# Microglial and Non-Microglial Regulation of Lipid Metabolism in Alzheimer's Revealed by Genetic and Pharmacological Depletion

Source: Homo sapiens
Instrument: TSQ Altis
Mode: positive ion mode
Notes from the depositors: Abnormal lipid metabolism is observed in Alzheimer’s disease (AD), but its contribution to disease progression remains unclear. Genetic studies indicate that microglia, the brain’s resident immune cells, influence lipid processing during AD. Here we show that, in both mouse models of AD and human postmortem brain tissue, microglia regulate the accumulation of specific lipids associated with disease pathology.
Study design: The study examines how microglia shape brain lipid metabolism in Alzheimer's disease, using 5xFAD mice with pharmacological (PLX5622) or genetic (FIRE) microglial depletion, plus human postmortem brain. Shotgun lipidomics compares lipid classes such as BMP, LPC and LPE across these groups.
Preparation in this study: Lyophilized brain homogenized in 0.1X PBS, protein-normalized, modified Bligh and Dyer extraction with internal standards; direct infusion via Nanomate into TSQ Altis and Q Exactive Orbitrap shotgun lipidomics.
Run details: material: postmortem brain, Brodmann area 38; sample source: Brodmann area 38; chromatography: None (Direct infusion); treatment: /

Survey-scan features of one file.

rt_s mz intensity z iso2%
6 795.0 1.6e5 - -
7 496.5 6.2e5 - -
7 504.4 5.9e5 - -
7 793.6 1.6e5 - -
9 746.0 1.8e5 - -
9 705.7 1.2e5 - -
10 648.1 1.4e5 - -
10 642.7 1.1e5 - -
10 680.6 2.3e5 - -
11 702.7 1.3e5 - -
12 792.9 1.4e5 - -
13 617.7 1.8e5 - -
14 593.5 2.3e5 - -
14 582.0 1.8e5 - -
